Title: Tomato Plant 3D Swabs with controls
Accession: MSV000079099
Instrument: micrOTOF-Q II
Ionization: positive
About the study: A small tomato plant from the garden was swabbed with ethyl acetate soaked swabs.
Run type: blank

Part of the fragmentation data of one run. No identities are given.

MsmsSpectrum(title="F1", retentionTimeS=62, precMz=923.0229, peakList={250.913: 18, 256.959: 11, 321.930: 25, 339.948: 14, 431.951: 9, 433.938: 17, 453.949: 14, 565.952: 31, 655.981: 10, 677.981: 46, 678.974: 15, 789.989: 100, 790.989: 10, 923.019: 96})

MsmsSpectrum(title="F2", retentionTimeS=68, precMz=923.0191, peakList={319.932: 17, 321.930: 21, 341.937: 14, 431.944: 12, 433.942: 20, 453.949: 43, 545.945: 14, 565.957: 30, 675.979: 13, 677.974: 98, 678.985: 17, 789.988: 100, 790.989: 17, 923.008: 92})

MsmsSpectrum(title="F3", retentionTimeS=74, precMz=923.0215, peakList={250.918: 11, 321.929: 27, 341.937: 11, 342.914: 11, 453.953: 20, 545.952: 11, 565.961: 40, 566.954: 12, 657.973: 14, 677.978: 61, 678.974: 13, 789.986: 64, 790.989: 20, 923.014: 100})

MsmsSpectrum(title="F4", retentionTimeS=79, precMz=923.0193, peakList={248.921: 12, 321.928: 54, 431.946: 14, 433.944: 21, 453.953: 21, 545.955: 29, 565.963: 33, 566.954: 13, 655.973: 15, 677.974: 100, 678.974: 30, 789.985: 82, 790.996: 21, 923.012: 97})

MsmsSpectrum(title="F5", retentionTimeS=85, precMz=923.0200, peakList={319.937: 13, 321.933: 25, 431.945: 18, 433.943: 13, 453.948: 23, 454.927: 13, 545.956: 14, 565.965: 43, 657.969: 20, 677.976: 100, 678.980: 10, 789.993: 69, 791.001: 14, 923.015: 99})

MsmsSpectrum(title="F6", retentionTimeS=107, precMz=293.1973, peakList={123.120: 33, 145.051: 16, 193.140: 74, 202.110: 100, 203.107: 9, 215.895: 6, 228.143: 8, 232.897: 6, 270.938: 8})

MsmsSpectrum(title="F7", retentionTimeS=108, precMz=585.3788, peakList={123.115: 7, 145.051: 4, 202.110: 22, 228.123: 3, 284.185: 24, 285.181: 3, 302.196: 4, 324.211: 8, 385.269: 34, 386.274: 10, 402.209: 16, 467.353: 7, 485.350: 3, 585.372: 100})

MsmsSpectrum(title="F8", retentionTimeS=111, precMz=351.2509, peakList={123.120: 17, 145.050: 20, 184.171: 11, 193.143: 51, 202.108: 100, 203.109: 10, 234.177: 15, 284.188: 25, 285.186: 9, 302.198: 31, 324.215: 29, 334.732: 17, 345.237: 18, 349.175: 14})

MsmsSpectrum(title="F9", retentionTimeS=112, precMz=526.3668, peakList={202.108: 16, 302.204: 11, 334.733: 20, 335.232: 20, 375.775: 29, 376.270: 21, 385.269: 30, 386.272: 16, 434.771: 12, 467.346: 12, 485.284: 13, 486.283: 12, 495.828: 16, 526.361: 100})

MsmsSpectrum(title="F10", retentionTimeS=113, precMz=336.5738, peakList={123.119: 17, 143.094: 14, 145.048: 18, 193.139: 16, 202.110: 100, 203.109: 9, 227.145: 8, 278.908: 8, 285.176: 21, 296.913: 10, 302.198: 17, 313.199: 8, 324.216: 31, 334.727: 10})

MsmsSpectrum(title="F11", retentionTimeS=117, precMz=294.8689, peakList={123.118: 23, 128.107: 4, 143.094: 24, 145.050: 30, 159.066: 13, 184.132: 5, 193.143: 19, 202.109: 100, 203.112: 11, 216.124: 30, 228.124: 10, 242.140: 4, 245.150: 7, 284.188: 8})

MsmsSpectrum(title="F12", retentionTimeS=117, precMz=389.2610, peakList={184.135: 21, 193.143: 27, 202.110: 100, 205.132: 48, 216.126: 38, 250.151: 25, 284.179: 22, 284.686: 32, 285.180: 40, 302.192: 18, 317.873: 15, 324.215: 18, 334.726: 19, 345.242: 16})

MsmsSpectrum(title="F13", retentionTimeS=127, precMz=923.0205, peakList={250.908: 18, 321.934: 29, 433.941: 27, 453.952: 16, 543.955: 14, 545.952: 16, 563.970: 15, 565.962: 30, 566.952: 15, 657.970: 17, 677.974: 82, 678.970: 29, 789.988: 68, 923.012: 100})

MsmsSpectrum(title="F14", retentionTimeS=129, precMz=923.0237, peakList={250.913: 15, 319.936: 14, 321.936: 29, 413.930: 13, 433.936: 18, 453.948: 27, 543.966: 13, 545.959: 17, 563.960: 12, 565.961: 37, 657.975: 15, 677.980: 71, 789.987: 100, 790.987: 14})

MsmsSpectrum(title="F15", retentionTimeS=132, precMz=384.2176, peakList={143.096: 9, 178.122: 16, 183.150: 16, 202.116: 10, 203.114: 7, 205.133: 100, 206.134: 11, 223.144: 9, 265.157: 7, 285.188: 7, 326.239: 8, 327.945: 9, 331.235: 8, 361.852: 8})

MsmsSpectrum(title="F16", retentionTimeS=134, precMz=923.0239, peakList={319.935: 20, 321.932: 31, 341.935: 21, 433.941: 23, 453.942: 22, 543.957: 15, 545.959: 21, 565.961: 51, 566.951: 17, 657.969: 15, 677.972: 83, 678.963: 18, 789.987: 100, 790.982: 17})

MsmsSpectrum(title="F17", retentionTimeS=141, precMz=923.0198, peakList={319.939: 18, 321.929: 36, 341.939: 14, 403.946: 15, 453.947: 29, 543.967: 12, 565.960: 41, 657.973: 30, 675.982: 12, 677.979: 87, 678.972: 20, 789.992: 83, 790.979: 19, 923.012: 100})

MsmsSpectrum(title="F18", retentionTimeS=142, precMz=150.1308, peakList={134.096: 21, 135.107: 44, 150.130: 100})

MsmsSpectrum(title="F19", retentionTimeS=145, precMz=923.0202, peakList={250.917: 10, 319.941: 12, 321.932: 20, 433.944: 15, 453.952: 21, 545.948: 13, 565.962: 27, 655.982: 9, 657.975: 19, 677.976: 63, 678.970: 12, 789.995: 95, 790.988: 17, 923.015: 100})

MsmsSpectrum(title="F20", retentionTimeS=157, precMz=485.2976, peakList={202.107: 76, 261.108: 86, 314.130: 58, 334.186: 63, 336.345: 54, 337.246: 66, 357.162: 56, 360.253: 100, 376.240: 56, 397.972: 54, 412.291: 94, 413.281: 85, 414.091: 58, 485.296: 75})

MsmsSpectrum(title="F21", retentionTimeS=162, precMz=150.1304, peakList={120.073: 5, 134.097: 5, 135.106: 52, 136.111: 6, 150.131: 100})

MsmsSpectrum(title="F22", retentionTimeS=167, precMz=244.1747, peakList={120.060: 1, 159.069: 22, 160.075: 3, 165.961: 1, 171.058: 1, 172.076: 7, 173.084: 1, 198.094: 1, 241.009: 1, 242.151: 2, 244.172: 100})

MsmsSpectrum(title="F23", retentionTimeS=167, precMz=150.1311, peakList={134.099: 8, 135.107: 58, 136.110: 5, 150.128: 100})

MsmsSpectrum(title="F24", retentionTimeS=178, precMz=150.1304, peakList={121.088: 5, 134.096: 16, 135.106: 88, 136.105: 24, 150.129: 100})

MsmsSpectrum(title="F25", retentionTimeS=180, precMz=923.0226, peakList={250.917: 12, 319.941: 13, 321.932: 13, 341.934: 19, 433.944: 17, 453.945: 12, 543.960: 11, 545.956: 11, 565.962: 30, 566.943: 12, 677.974: 56, 789.983: 74, 790.997: 13, 923.011: 100})

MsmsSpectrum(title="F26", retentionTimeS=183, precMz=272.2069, peakList={158.192: 2, 159.069: 6, 159.195: 1, 160.075: 1, 172.079: 3, 173.084: 1, 184.079: 2, 185.085: 2, 186.095: 1, 270.187: 15, 270.317: 27, 272.203: 100})

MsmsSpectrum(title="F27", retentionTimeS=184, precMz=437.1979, peakList={123.117: 42, 202.110: 100, 245.148: 21, 284.183: 26, 302.196: 45, 312.856: 26, 324.223: 55, 327.737: 36, 331.882: 32, 333.230: 36, 335.223: 33, 345.236: 36, 434.234: 36})

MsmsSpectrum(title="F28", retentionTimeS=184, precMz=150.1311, peakList={120.085: 5, 134.100: 5, 135.105: 41, 136.105: 10, 150.129: 100})

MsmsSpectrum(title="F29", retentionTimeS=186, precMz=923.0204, peakList={321.925: 20, 341.937: 14, 453.949: 28, 543.957: 22, 545.959: 19, 563.963: 20, 565.963: 42, 566.952: 14, 657.962: 18, 675.971: 17, 677.971: 92, 678.972: 21, 789.986: 100, 790.990: 27})

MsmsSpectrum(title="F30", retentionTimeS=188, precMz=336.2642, peakList={121.103: 100, 221.073: 89, 279.184: 89, 312.901: 64, 319.144: 66, 330.915: 66})

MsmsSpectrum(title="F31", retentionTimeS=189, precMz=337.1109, peakList={224.124: 12, 279.123: 5, 283.235: 12, 297.337: 6, 310.119: 6, 335.157: 24, 337.108: 100})

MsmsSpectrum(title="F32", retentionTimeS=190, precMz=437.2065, peakList={261.087: 9, 279.093: 9, 283.263: 5, 297.104: 6, 317.144: 56, 318.143: 16, 319.158: 3, 335.155: 100, 336.160: 20, 337.162: 5, 339.153: 5, 353.163: 86, 354.171: 21, 368.341: 4})

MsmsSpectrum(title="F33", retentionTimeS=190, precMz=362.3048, peakList={123.116: 21, 279.052: 11, 283.263: 81, 284.268: 10, 301.181: 38, 302.197: 34, 303.205: 15, 317.146: 46, 323.156: 17, 335.156: 100, 336.151: 12, 340.321: 87, 341.327: 28, 353.166: 77})

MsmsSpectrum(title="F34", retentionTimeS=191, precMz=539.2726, peakList={279.093: 17, 297.137: 6, 315.110: 6, 317.145: 46, 324.219: 6, 335.155: 100, 336.161: 19, 353.167: 66, 354.167: 11, 368.341: 8, 433.962: 6, 483.219: 6, 484.214: 5, 536.829: 6})

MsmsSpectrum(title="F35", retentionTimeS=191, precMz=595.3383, peakList={261.080: 3, 279.093: 3, 317.145: 46, 318.150: 9, 320.184: 4, 323.161: 5, 335.155: 100, 336.156: 24, 337.155: 3, 353.165: 62, 354.166: 19, 539.265: 8, 540.274: 5, 595.334: 6})

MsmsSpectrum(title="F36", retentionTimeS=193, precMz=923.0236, peakList={250.917: 20, 319.940: 10, 321.936: 25, 341.938: 13, 433.949: 14, 451.955: 12, 543.959: 13, 545.954: 18, 565.963: 29, 657.963: 16, 677.973: 73, 678.986: 15, 789.989: 100, 790.994: 17})

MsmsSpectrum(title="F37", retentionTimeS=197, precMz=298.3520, peakList={147.123: 3, 158.192: 4, 185.086: 3, 186.219: 4, 298.349: 100})

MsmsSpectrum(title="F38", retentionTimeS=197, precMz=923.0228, peakList={250.913: 17, 319.931: 18, 321.929: 21, 413.932: 12, 431.948: 12, 433.942: 16, 453.949: 16, 545.962: 18, 565.959: 28, 657.961: 16, 677.977: 92, 789.990: 98, 790.990: 24, 923.015: 100})

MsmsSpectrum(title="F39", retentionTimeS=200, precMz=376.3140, peakList={123.116: 11, 162.953: 7, 202.111: 7, 264.123: 13, 297.739: 6, 302.199: 21, 303.186: 7, 311.294: 100, 312.298: 9, 313.301: 9, 324.219: 7, 328.316: 10, 368.351: 81, 369.352: 32})

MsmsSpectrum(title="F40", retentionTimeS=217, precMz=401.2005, peakList={248.981: 9, 267.043: 5, 311.306: 13, 337.199: 6, 386.968: 4, 398.292: 6, 399.304: 52, 401.198: 100})

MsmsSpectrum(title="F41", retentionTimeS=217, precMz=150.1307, peakList={120.082: 6, 134.100: 5, 135.104: 63, 136.109: 9, 150.128: 100})

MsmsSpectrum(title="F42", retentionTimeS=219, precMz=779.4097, peakList={401.201: 3, 482.832: 4, 506.309: 5, 507.309: 2, 694.020: 3, 735.487: 7, 736.477: 2, 777.534: 100})

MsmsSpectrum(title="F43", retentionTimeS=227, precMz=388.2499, peakList={166.124: 5, 167.109: 3, 176.113: 8, 194.116: 8, 212.135: 4, 213.128: 3, 216.107: 4, 276.123: 29, 277.132: 2, 278.132: 3, 328.228: 9, 385.301: 3, 386.290: 4, 388.248: 100})

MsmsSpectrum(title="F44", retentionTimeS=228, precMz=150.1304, peakList={120.081: 1, 134.097: 15, 135.105: 49, 136.108: 7, 150.129: 100})

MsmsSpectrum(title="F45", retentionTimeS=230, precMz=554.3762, peakList={308.157: 1, 518.339: 1, 551.363: 1, 551.641: 1, 551.872: 1, 552.348: 1, 552.868: 1, 554.375: 100})

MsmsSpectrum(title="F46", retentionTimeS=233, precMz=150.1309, peakList={120.083: 3, 134.097: 9, 135.106: 42, 136.107: 6, 150.130: 100})

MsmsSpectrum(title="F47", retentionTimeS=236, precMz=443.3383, peakList={163.142: 1, 443.333: 100})

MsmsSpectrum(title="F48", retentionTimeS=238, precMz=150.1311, peakList={120.082: 2, 134.097: 10, 135.106: 49, 136.111: 10, 148.115: 2, 150.129: 100})

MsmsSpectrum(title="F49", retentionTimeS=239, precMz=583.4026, peakList={244.173: 1, 311.292: 3, 328.335: 1, 351.236: 1, 368.356: 13, 369.356: 3, 379.206: 1, 394.384: 1, 450.432: 1, 579.297: 1, 580.327: 1, 581.335: 1, 583.394: 100})

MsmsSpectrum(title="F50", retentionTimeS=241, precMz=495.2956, peakList={139.074: 9, 167.085: 9, 183.077: 7, 185.080: 13, 209.080: 9, 321.126: 15, 381.147: 10, 383.170: 9, 396.382: 8, 433.261: 22, 435.277: 22, 436.270: 9, 493.277: 92, 495.291: 100})

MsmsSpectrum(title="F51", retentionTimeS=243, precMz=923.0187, peakList={299.931: 15, 321.931: 26, 431.949: 14, 433.950: 22, 453.939: 29, 543.963: 26, 544.954: 14, 545.960: 30, 565.960: 37, 677.980: 49, 678.965: 22, 789.991: 99, 790.998: 22, 923.014: 100})

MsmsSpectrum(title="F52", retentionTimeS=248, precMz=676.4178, peakList={177.092: 32, 283.121: 39, 323.176: 41, 393.279: 41, 394.298: 44, 395.255: 85, 498.547: 46, 511.770: 57, 600.340: 49, 612.410: 100, 620.370: 37, 637.312: 63, 674.387: 65})

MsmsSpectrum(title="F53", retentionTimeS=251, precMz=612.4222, peakList={212.124: 1, 388.970: 1, 421.261: 1, 459.327: 1, 472.303: 1, 532.290: 1, 544.225: 1, 559.333: 1, 600.559: 1, 609.900: 1, 610.344: 1, 612.414: 100})

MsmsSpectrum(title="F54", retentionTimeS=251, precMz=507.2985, peakList={179.075: 11, 197.082: 16, 198.085: 7, 208.136: 8, 239.095: 6, 335.139: 10, 392.206: 21, 393.210: 9, 395.165: 12, 447.274: 15, 448.282: 12, 504.329: 100, 505.335: 60, 507.293: 76})

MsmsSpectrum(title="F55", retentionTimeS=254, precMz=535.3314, peakList={136.111: 50, 235.068: 34, 275.057: 26, 366.210: 24, 422.215: 79, 423.200: 100, 424.202: 32, 453.247: 25, 461.249: 67, 465.331: 45, 479.255: 42, 510.185: 64, 533.336: 33})

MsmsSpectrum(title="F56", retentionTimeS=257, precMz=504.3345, peakList={190.125: 4, 236.134: 4, 247.099: 3, 254.148: 4, 330.172: 3, 332.184: 10, 388.240: 6, 390.190: 4, 392.204: 9, 442.292: 3, 444.308: 26, 445.314: 8, 502.312: 12, 504.330: 100})

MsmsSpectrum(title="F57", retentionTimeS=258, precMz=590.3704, peakList={188.141: 8, 207.140: 10, 262.139: 10, 280.159: 12, 335.217: 8, 358.190: 7, 418.220: 17, 470.318: 17, 474.267: 8, 478.249: 9, 530.341: 44, 531.341: 22, 588.358: 16, 590.366: 100})

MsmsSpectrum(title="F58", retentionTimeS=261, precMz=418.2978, peakList={153.062: 4, 304.156: 12, 305.198: 8, 306.168: 9, 307.173: 6, 309.136: 4, 361.231: 5, 397.268: 3, 416.272: 17, 416.439: 5, 418.293: 100})

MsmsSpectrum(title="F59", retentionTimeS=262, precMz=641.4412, peakList={144.077: 1, 383.246: 1, 541.342: 1, 576.345: 1, 608.185: 1, 614.780: 1, 638.925: 1, 641.436: 100})

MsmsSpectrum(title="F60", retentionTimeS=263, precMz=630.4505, peakList={307.787: 3, 313.206: 3, 389.248: 4, 447.296: 10, 448.299: 3, 460.271: 3, 472.315: 3, 505.337: 6, 506.341: 4, 563.374: 8, 621.417: 6, 627.403: 4, 628.412: 74, 628.911: 100})
